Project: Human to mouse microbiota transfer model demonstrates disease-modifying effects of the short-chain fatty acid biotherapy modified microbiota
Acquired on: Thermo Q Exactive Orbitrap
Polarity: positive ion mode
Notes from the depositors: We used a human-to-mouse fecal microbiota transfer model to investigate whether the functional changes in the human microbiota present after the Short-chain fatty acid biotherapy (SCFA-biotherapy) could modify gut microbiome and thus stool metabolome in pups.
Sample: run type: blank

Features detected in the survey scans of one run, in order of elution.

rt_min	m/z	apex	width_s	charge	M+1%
0.20	103.0867	2.8e5	5	-	-
0.24	98.0714	1.5e5	11	-	-
0.36	453.2779	1.0e5	20	-	-
0.36	166.0873	9.6e4	11	-	-
0.39	103.0867	2.8e5	6	-	-
0.44	340.1920	1.2e5	24	-	-
0.60	103.0868	1.8e5	4	-	-
0.69	233.9157	1.3e5	4	-	-
0.76	340.2261	1.2e5	12	-	-
0.77	235.9131	9.1e4	10	-	-
0.92	100.0758	3.5e5	9	-	-
0.97	103.0868	2.7e5	10	-	-
1.05	340.3297	1.2e5	10	2	43
1.08	340.2036	1.0e5	11	-	-
1.27	340.2264	1.6e5	59	-	-
1.37	103.0867	4.1e5	9	-	-
1.37	122.0716	2.7e5	10	-	-
1.37	110.0714	2.7e5	5	-	-
1.37	128.0820	2.0e5	4	-	-
1.37	137.0824	1.3e5	8	-	-
1.37	179.0934	1.3e5	8	-	-
1.37	138.0666	1.0e5	37	-	-
1.37	136.0873	1.0e5	45	-	-
1.45	103.0868	4.7e5	4	-	-
1.45	119.0818	4.4e5	15	-	-
1.58	340.2038	1.1e5	7	-	-
1.62	119.0818	4.4e5	12	-	-
1.62	101.0711	1.9e5	5	-	-
1.70	103.0868	2.5e5	7	-	-
1.82	161.0918	9.1e4	16	-	-
1.86	340.3160	1.0e5	26	-	-
1.94	340.1921	1.3e5	10	-	-
1.96	103.0867	3.1e5	8	-	-
1.96	128.0821	1.7e5	11	-	-
2.01	119.0818	2.3e5	7	-	-
2.03	340.2041	9.2e4	46	-	-
2.09	340.1932	1.3e5	10	-	-
2.11	340.2263	1.3e5	30	-	-
2.14	227.1391	1.0e5	14	-	-
2.28	340.3276	9.8e4	13	-	-
2.31	103.0868	3.7e5	5	-	-
2.38	227.1392	9.5e4	6	-	-
2.60	103.0868	4.0e5	4	-	-
2.60	119.0817	3.5e5	11	-	-
2.62	498.3429	8.8e4	35	-	-
2.67	340.3283	8.7e4	7	-	-
2.71	103.0867	2.5e5	5	-	-
2.75	340.2265	1.6e5	44	-	-
2.75	340.1918	1.3e5	11	-	-
2.75	340.3155	1.0e5	19	-	-
2.75	340.3400	1.0e5	4	-	-
2.88	340.2941	1.2e5	7	-	-
2.92	103.0867	4.2e5	4	-	-
2.92	340.3282	1.2e5	10	-	-
2.94	128.0821	1.6e5	5	-	-
2.94	212.1290	9.8e4	17	-	-
3.02	340.2039	9.9e4	32	-	-
3.08	100.1123	1.2e5	30	-	-
3.08	220.1785	1.1e5	61	-	-
3.12	101.0711	1.6e5	6	-	-
3.12	126.0664	8.8e4	18	-	-
3.13	1072.3085	2.0e5	16	-	-
3.13	110.0715	1.3e5	27	-	-
3.15	1194.8222	3.0e5	15	1	84
3.16	998.2903	3.8e5	15	-	-
3.16	1073.3109	2.3e5	14	-	-
3.16	1146.3281	1.7e5	11	1	85
3.16	642.2110	1.4e5	15	-	-
3.16	227.1524	1.2e5	29	-	-
3.16	342.2655	1.1e5	12	-	-
3.16	340.1926	1.1e5	15	-	-
3.16	643.2128	1.0e5	11	-	-
3.18	759.2230	2.3e5	13	-	-
3.18	928.2685	1.4e5	19	-	-
3.18	1149.3266	1.1e5	15	-	-
3.19	685.4355	3.5e5	12	-	-
3.19	1074.3079	2.6e5	12	1	72
3.19	281.0528	2.2e5	22	-	-
3.19	701.4111	2.0e5	12	1	49
3.19	447.3477	1.4e5	20	-	-
3.19	624.2375	1.2e5	17	-	-
3.21	999.2911	3.6e5	15	1	96
3.21	552.1984	1.1e5	11	-	-
3.21	832.2417	1.0e5	14	1	76
3.21	105.4122	8.7e4	9	-	-
3.23	758.2226	3.5e5	14	-	-
3.23	630.1944	3.5e5	16	1	52
3.23	447.1201	3.4e5	15	-	-
3.23	927.2716	2.7e5	12	-	-
3.23	716.2298	1.8e5	11	1	51
3.23	343.3068	1.3e5	9	-	-
3.23	521.1418	1.3e5	15	-	-
3.23	1196.8273	1.2e5	14	-	-
3.23	147.0668	1.1e5	25	-	-
3.23	791.2500	1.0e5	7	-	-
3.23	128.1072	8.7e4	56	-	-
3.24	371.1013	3.2e5	39	-	-
3.24	779.2309	2.7e5	13	1	63
3.24	760.2204	2.0e5	16	1	56
3.24	686.4398	1.6e5	15	-	-
3.24	854.2497	1.4e5	12	-	-
3.24	429.0901	1.2e5	21	-	-
3.24	494.1733	1.1e5	19	-	-
3.24	1222.3451	1.1e5	12	-	-
3.24	99.0554	1.1e5	14	-	-
3.24	166.9754	9.0e4	9	-	-
3.26	372.1027	1.4e5	29	-	-
3.26	683.4893	1.1e5	11	-	-
3.27	419.3162	2.2e5	35	1	39
3.27	519.1406	1.7e5	15	-	-
3.27	227.1993	1.1e5	7	-	-
3.27	448.1196	8.9e4	11	-	-
3.29	568.1928	1.3e5	18	-	-
3.32	379.2382	3.9e5	74	-	-
3.32	480.1569	2.8e5	27	1	49
3.34	188.1035	8.9e4	19	-	-
3.35	115.0868	9.6e4	45	-	-
3.37	378.3582	3.8e5	61	-	-
3.37	148.0972	1.1e5	18	-	-
3.37	235.0809	9.6e4	14	-	-
3.37	390.1128	9.3e4	19	-	-
3.38	316.2851	1.5e5	34	-	-
3.38	98.0714	1.1e5	11	-	-
3.38	355.0709	1.0e5	24	-	-
3.40	201.1761	1.3e5	22	-	-
3.40	415.1728	9.6e4	6	-	-
3.41	389.1125	2.3e5	47	-	-
3.41	340.3036	1.6e5	6	-	-
3.41	252.1597	1.4e5	16	-	-
3.41	365.3458	1.0e5	17	-	-
3.43	250.0867	1.1e5	23	-	-
3.44	330.2644	9.1e4	18	-	-
3.46	310.2061	1.0e5	13	-	-
3.46	340.3559	1.0e5	19	-	-
3.46	346.2587	9.4e4	22	-	-
3.48	361.3315	2.8e5	60	-	-
3.48	354.2435	1.6e5	45	-	-
3.48	281.1648	1.2e5	14	-	-
3.48	356.2072	1.1e5	33	-	-
3.48	348.2749	1.0e5	21	-	-
3.51	299.2586	2.2e5	27	-	-
3.51	382.2958	1.5e5	19	-	-
3.51	295.2266	1.0e5	18	-	-
3.51	200.1644	8.7e4	18	-	-
3.52	438.3783	1.5e5	62	-	-
3.52	226.1077	1.2e5	27	-	-
3.52	281.2482	8.9e4	21	-	-
3.52	548.8663	8.9e4	21	-	-
3.54	347.3160	2.4e5	43	-	-
3.54	289.2283	2.2e5	27	-	-
3.54	312.3265	1.5e5	19	-	-
3.54	700.6263	1.1e5	16	-	-
3.54	255.2323	1.1e5	15	-	-
3.54	196.1086	8.9e4	5	-	-
3.54	318.2285	8.8e4	7	-	-
3.55	277.1806	3.5e5	63	-	-
3.55	128.0821	2.1e5	15	-	-
3.55	271.2275	2.0e5	33	-	-
3.55	399.2514	1.2e5	21	-	-
3.57	332.2799	4.1e5	32	-	-
3.57	206.0901	1.5e5	27	-	-
3.57	336.3101	1.3e5	15	-	-
3.59	304.2128	2.4e5	80	-	-
3.59	221.1176	2.0e5	66	-	-
3.59	165.0551	1.6e5	11	-	-
3.59	290.2776	1.2e5	22	-	-
3.59	344.2250	8.9e4	7	-	-
3.60	354.2642	3.4e5	27	-	-
3.60	337.2382	3.3e5	20	-	-
3.60	376.3063	1.2e5	12	-	-
3.60	201.1031	1.1e5	11	-	-
3.60	200.0926	9.5e4	8	-	-
3.60	106.9718	9.0e4	12	-	-
3.62	248.0594	1.6e5	25	-	-
3.62	378.2488	1.4e5	11	-	-
3.62	406.1391	1.1e5	26	-	-
3.62	141.0914	8.8e4	9	-	-
3.62	216.1600	8.6e4	7	-	-
3.63	236.2223	2.3e5	32	-	-
3.63	306.1917	1.9e5	21	-	-
3.63	307.3042	1.6e5	24	-	-
3.63	315.1962	1.4e5	12	-	-
3.63	257.1754	1.3e5	10	-	-
3.63	384.3269	1.1e5	37	-	-
3.63	265.1798	1.1e5	8	-	-
3.63	213.1596	1.1e5	21	-	-
3.63	314.2696	9.4e4	10	-	-
3.65	297.0830	3.1e5	58	-	-
3.65	279.2321	2.1e5	26	-	-
3.65	253.2167	1.5e5	32	-	-
3.65	255.1959	1.4e5	31	-	-
3.65	240.1231	9.4e4	5	-	-
3.66	292.2851	4.2e5	73	-	-
3.66	265.2570	3.3e5	23	-	-
3.66	308.2436	2.2e5	22	-	-
3.66	350.3269	2.1e5	79	-	-
3.66	336.2540	1.4e5	24	-	-
3.66	137.0461	1.3e5	8	-	-
3.66	241.1802	1.2e5	11	-	-
3.66	111.1133	1.0e5	24	-	-
